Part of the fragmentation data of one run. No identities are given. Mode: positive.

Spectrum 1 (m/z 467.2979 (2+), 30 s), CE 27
big peaks (20-100%) | 89.059, 133.085, 155.098, 173.495, 173.504, 177.111, 199.124
mid-size peaks (5-20%) | 80.054, 94.869, 100.115, 102.067, 143.185, 172.643, 221.137, 266.725, 348.309, 364.020, 406.026, 483.475, 701.232, 766.421

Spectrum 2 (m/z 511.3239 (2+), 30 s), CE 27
big peaks (20-100%) | 89.059, 102.067, 133.085, 173.499, 177.111, 221.137
mid-size peaks (5-20%) | 80.054, 86.243, 93.952, 98.660, 115.670, 121.649, 124.080, 131.432, 145.044, 180.286, 192.838, 200.098, 266.636, 374.825, 381.749, 548.871

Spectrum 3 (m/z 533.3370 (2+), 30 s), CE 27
big peaks (20-100%) | 89.059, 133.085, 173.497, 177.111
mid-size peaks (5-20%) | 79.717, 86.747, 118.015, 123.131, 124.080, 127.100, 133.257, 172.932, 184.301, 248.326, 261.537, 265.273, 289.997, 317.601, 405.981, 499.499, 585.249, 795.940, 913.341

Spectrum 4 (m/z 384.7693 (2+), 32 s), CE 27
big peaks (20-100%) | 102.091, 384.769, 585.370
mid-size peaks (5-20%) | 123.116, 173.502, 184.169, 193.137, 202.106, 234.176, 284.183, 334.725
small peaks (0-5%) | 81.069, 84.080, 128.106, 191.039, 224.661, 284.681, 290.130, 293.417, 302.194, 310.927, 402.209, 467.345, 485.282, 485.354, 586.374, 707.478, 709.019

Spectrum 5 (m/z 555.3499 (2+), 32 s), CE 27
big peaks (20-100%) | 84.977, 89.059, 102.067, 115.747, 121.326, 132.325, 133.085, 142.063, 166.590, 173.498, 177.111, 199.124, 379.119, 407.484, 413.272, 459.725, 476.840
mid-size peaks (5-20%) | 142.379, 407.444

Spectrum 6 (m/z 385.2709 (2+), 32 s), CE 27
big peaks (20-100%) | 102.091, 385.270, 585.370
mid-size peaks (5-20%) | 84.080, 123.116, 173.495, 173.505, 184.168, 187.107, 193.138, 202.106, 234.176, 234.678, 284.184, 302.195, 334.725, 335.228, 586.374
small peaks (0-5%) | 81.069, 103.094, 116.070, 128.106, 203.110, 285.188, 402.211, 466.440, 485.285, 708.485

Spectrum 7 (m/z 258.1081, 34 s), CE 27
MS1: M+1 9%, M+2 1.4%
big peaks (20-100%) | 104.106
mid-size peaks (5-20%) | 86.096, 124.999, 184.072
small peaks (0-5%) | 258.108

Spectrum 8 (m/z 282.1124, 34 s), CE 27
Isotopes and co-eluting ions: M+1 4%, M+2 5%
big peaks (20-100%) | 110.071, 123.078, 124.086, 150.076
mid-size peaks (5-20%) | 137.081, 221.138
small peaks (0-5%) | 81.044, 82.052, 107.060, 111.074, 122.070, 123.054, 125.089, 132.065, 136.061, 139.097, 144.047, 165.076, 167.092, 204.112, 206.091, 218.091, 249.133, 253.110

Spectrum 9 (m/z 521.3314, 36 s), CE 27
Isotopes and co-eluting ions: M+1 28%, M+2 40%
big peaks (20-100%) | 485.355
mid-size peaks (5-20%) | 102.091
small peaks (0-5%) | 84.080, 86.096, 89.059, 116.070, 118.086, 133.085, 134.088, 177.111, 184.167, 189.085, 263.135, 302.194, 378.150, 485.314

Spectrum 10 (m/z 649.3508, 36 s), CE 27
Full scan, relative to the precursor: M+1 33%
big peaks (20-100%) | 213.122, 326.205
mid-size peaks (5-20%) | 211.143
small peaks (0-5%) | 86.096, 89.059, 112.895, 116.070, 118.085, 152.185, 222.987, 243.102, 391.231, 419.226, 511.502, 534.289, 551.002, 615.188

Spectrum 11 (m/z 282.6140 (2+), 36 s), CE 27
big peaks (20-100%) | 110.071, 123.078, 124.086, 150.076
mid-size peaks (5-20%) | 89.059, 122.070, 125.089, 133.085, 137.082, 221.138, 253.110
small peaks (0-5%) | 82.052, 84.080, 107.060, 111.074, 118.085, 132.065, 136.061, 136.075, 139.097, 165.076, 167.092, 173.498, 204.112, 207.012, 223.099, 249.133, 281.104

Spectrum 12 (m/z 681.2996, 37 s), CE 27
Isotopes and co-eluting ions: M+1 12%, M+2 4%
big peaks (20-100%) | 118.086
mid-size peaks (5-20%) | 119.089
small peaks (0-5%) | 98.079, 124.086, 213.122, 222.986, 241.963, 341.179, 408.780, 408.807, 496.266, 552.329, 564.221, 573.509, 608.390, 664.452

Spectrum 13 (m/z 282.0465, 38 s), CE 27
big peaks (20-100%) | 110.071, 123.078, 124.086, 150.076
mid-size peaks (5-20%) | 122.070, 137.082, 221.138
small peaks (0-5%) | 81.044, 84.080, 95.060, 107.060, 111.074, 112.895, 114.893, 118.085, 123.055, 132.065, 136.061, 139.097, 144.047, 167.091, 204.111, 211.143, 223.100, 239.174, 249.133, 253.110, 282.047

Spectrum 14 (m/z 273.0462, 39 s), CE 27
big peaks (20-100%) | 156.041
small peaks (0-5%) | 112.052, 118.086, 130.062, 156.148

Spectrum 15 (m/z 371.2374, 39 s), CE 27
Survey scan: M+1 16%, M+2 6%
big peaks (20-100%) | 118.085, 254.159
mid-size peaks (5-20%) | 195.111
small peaks (0-5%) | 84.080, 89.059, 104.106, 194.127, 237.133, 371.236

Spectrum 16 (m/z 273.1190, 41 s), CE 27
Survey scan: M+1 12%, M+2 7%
big peaks (20-100%) | 156.041
mid-size peaks (5-20%) | 156.148
small peaks (0-5%) | 85.076, 118.086, 130.062

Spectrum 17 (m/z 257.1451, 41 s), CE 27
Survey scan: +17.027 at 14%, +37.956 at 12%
big peaks (20-100%) | 140.067
small peaks (0-5%) | 81.069, 82.065, 84.080, 86.096, 89.059, 90.063, 95.085, 96.081, 98.059, 100.075, 110.071, 116.070, 119.085, 121.064, 126.055, 133.101, 134.089, 139.122, 257.148

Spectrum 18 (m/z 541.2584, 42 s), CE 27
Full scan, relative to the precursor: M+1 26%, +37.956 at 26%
big peaks (20-100%) | 541.258
mid-size peaks (5-20%) | 118.085, 156.041
small peaks (0-5%) | 84.080, 101.848, 103.875, 116.070, 141.906, 184.072, 191.981, 241.997, 371.725, 372.881, 408.154, 408.185, 444.149

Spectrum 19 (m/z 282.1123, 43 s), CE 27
big peaks (20-100%) | 110.071, 123.078, 124.081, 124.086
mid-size peaks (5-20%) | 84.080, 122.071, 137.082, 150.076, 221.138
small peaks (0-5%) | 81.044, 86.096, 89.059, 95.060, 107.060, 111.074, 118.085, 123.054, 125.089, 139.097, 144.047, 165.076, 166.079, 167.091, 204.112, 211.143, 211.179, 236.174, 253.109

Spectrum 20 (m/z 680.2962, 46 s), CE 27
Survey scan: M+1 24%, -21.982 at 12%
big peaks (20-100%) | 118.086, 495.261, 551.325, 607.387
mid-size peaks (5-20%) | 184.072, 222.028, 563.216, 663.450
small peaks (0-5%) | 195.976, 212.070, 234.762, 304.314, 358.058, 360.043, 407.872

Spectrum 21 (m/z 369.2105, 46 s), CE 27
big peaks (20-100%) | 167.092, 179.091
mid-size peaks (5-20%) | 84.080, 122.070, 139.097, 237.133, 265.129, 277.215
small peaks (0-5%) | 99.044, 107.085, 109.101, 118.085, 121.101, 125.095, 135.116, 137.096, 147.116, 148.834, 148.844, 148.854, 148.864, 151.097, 184.072, 253.164, 265.112, 277.111, 283.122, 351.211

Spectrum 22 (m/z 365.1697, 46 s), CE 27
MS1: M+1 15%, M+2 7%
big peaks (20-100%) | 84.080, 95.085, 107.085, 109.100, 121.100, 136.061, 139.111, 144.101, 147.116, 215.137, 222.122, 265.110, 293.209, 347.181, 365.170
mid-size peaks (5-20%) | 86.096, 99.080, 104.106, 125.095, 133.100, 135.116, 149.095, 163.110, 205.095, 255.171, 288.208, 329.172, 329.209

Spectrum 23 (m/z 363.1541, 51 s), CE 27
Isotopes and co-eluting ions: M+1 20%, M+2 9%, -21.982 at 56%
big peaks (20-100%) | 118.085, 346.271
small peaks (0-5%) | 81.069, 84.080, 95.085, 123.116, 202.105, 204.173, 262.178, 276.194, 292.196, 292.225, 294.241, 363.154

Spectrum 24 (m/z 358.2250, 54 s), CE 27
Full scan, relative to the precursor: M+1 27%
big peaks (20-100%) | 358.225
small peaks (0-5%) | 156.137, 172.132, 193.121, 210.147, 211.131, 228.158, 283.189, 293.209, 322.272

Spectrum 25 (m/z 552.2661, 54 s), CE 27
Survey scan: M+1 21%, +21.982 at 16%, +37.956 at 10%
big peaks (20-100%) | 184.072, 222.028
mid-size peaks (5-20%) | 104.106, 162.955
small peaks (0-5%) | 86.096, 185.076, 200.039, 206.054, 534.314

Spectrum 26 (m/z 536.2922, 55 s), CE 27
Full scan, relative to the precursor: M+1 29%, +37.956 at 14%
big peaks (20-100%) | 184.072, 206.054
mid-size peaks (5-20%) | 146.981
small peaks (0-5%) | 86.096, 104.106, 518.320

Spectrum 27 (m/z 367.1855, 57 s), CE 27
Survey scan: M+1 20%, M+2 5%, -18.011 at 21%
big peaks (20-100%) | 104.106, 184.072, 367.185
mid-size peaks (5-20%) | 275.199, 313.178, 332.292, 349.196, 349.319, 350.303
small peaks (0-5%) | 81.069, 84.080, 86.096, 95.049, 95.085, 109.100, 121.100, 123.079, 125.095, 131.085, 145.100, 149.095, 167.105, 179.106, 195.099, 239.177, 293.209, 303.193, 331.188

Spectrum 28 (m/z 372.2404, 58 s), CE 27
big peaks (20-100%) | 372.240
small peaks (0-5%) | 200.199, 276.230, 294.241, 336.197, 354.330

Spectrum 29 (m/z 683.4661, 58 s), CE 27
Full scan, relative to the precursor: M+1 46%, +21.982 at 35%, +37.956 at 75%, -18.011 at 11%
big peaks (20-100%) | 353.227
mid-size peaks (5-20%) | 351.211
small peaks (0-5%) | 335.218, 355.243

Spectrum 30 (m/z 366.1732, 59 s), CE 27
big peaks (20-100%) | 84.080, 86.096, 95.085, 101.900, 104.038, 128.070, 138.022, 148.820, 148.829, 148.840, 148.849, 148.858, 157.121, 177.871, 338.277, 366.174

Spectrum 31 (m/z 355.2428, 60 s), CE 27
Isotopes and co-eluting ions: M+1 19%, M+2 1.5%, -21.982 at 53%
big peaks (20-100%) | 355.243
small peaks (0-5%) | 84.080, 119.048, 294.213, 337.224, 337.254

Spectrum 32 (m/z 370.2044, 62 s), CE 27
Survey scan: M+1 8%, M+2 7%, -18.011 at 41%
big peaks (20-100%) | 352.318
small peaks (0-5%) | 88.075, 105.069, 106.072, 106.085, 118.085, 334.308, 335.311, 370.203

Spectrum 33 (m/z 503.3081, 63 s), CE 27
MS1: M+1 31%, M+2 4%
big peaks (20-100%) | 89.107

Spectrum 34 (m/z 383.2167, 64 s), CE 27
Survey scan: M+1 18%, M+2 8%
big peaks (20-100%) | 106.943, 112.988, 129.065, 130.049, 153.127, 168.963, 171.137, 172.140, 175.145, 216.213, 228.036, 246.799, 254.244, 301.307, 374.900, 383.216

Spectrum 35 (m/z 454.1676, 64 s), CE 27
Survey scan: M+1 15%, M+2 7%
big peaks (20-100%) | 454.167

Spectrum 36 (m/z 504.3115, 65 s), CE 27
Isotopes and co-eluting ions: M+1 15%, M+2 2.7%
big peaks (20-100%) | 89.107
mid-size peaks (5-20%) | 90.110
small peaks (0-5%) | 90.104, 119.085

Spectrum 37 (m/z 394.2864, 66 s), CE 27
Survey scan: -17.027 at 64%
big peaks (20-100%) | 377.260
small peaks (0-5%) | 293.208, 376.257

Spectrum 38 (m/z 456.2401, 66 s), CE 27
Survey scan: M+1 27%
big peaks (20-100%) | 456.240
small peaks (0-5%) | 148.842

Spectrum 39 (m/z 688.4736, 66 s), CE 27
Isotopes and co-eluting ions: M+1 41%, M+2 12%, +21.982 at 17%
big peaks (20-100%) | 274.272

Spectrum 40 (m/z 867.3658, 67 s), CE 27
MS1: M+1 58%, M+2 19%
big peaks (20-100%) | 453.164
small peaks (0-5%) | 173.499

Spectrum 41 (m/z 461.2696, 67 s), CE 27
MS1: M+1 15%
big peaks (20-100%) | 119.085, 120.088, 135.079
mid-size peaks (5-20%) | 136.083
small peaks (0-5%) | 107.085, 129.053, 133.064, 147.064, 148.067, 281.136, 282.140, 416.212

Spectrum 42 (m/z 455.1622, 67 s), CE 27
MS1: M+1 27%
big peaks (20-100%) | 455.165
small peaks (0-5%) | 76.908, 114.044, 214.027, 335.216, 343.691, 430.659

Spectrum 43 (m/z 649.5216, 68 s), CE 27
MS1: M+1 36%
big peaks (20-100%) | 274.272
small peaks (0-5%) | 173.498

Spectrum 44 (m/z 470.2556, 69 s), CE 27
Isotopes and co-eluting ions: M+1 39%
big peaks (20-100%) | 470.255
small peaks (0-5%) | 171.137

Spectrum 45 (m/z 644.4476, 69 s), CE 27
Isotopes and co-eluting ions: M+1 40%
big peaks (20-100%) | 230.246

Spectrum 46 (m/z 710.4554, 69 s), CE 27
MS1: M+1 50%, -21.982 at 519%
big peaks (20-100%) | 437.190
small peaks (0-5%) | 296.254

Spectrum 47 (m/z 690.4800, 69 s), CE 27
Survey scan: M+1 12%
big peaks (20-100%) | 274.272, 275.275, 276.278
small peaks (0-5%) | 88.075, 130.029, 145.173, 200.039, 230.891, 353.182, 604.390

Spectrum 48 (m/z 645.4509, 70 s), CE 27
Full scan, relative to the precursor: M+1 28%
big peaks (20-100%) | 230.246, 231.249

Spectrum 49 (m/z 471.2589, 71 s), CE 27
big peaks (20-100%) | 471.258
small peaks (0-5%) | 94.033, 173.500

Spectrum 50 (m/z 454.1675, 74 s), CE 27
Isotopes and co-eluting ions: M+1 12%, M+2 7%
big peaks (20-100%) | 454.167
mid-size peaks (5-20%) | 184.072
small peaks (0-5%) | 140.067, 210.101, 238.916, 243.121, 307.236, 308.252, 416.257

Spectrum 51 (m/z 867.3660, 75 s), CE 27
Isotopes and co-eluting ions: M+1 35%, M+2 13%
big peaks (20-100%) | 453.164
small peaks (0-5%) | 85.879, 201.909, 225.806, 453.200, 469.469

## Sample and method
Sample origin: Helicoverpa armigera
Mass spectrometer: Thermo Fusion Tribrid Orbitrap
Material: whole larvae
Treatment: artificial diet (control)
Method: positive mode
Medium: artificial diet
Time: late response (48 h)
Sample: sample source: Late
Project: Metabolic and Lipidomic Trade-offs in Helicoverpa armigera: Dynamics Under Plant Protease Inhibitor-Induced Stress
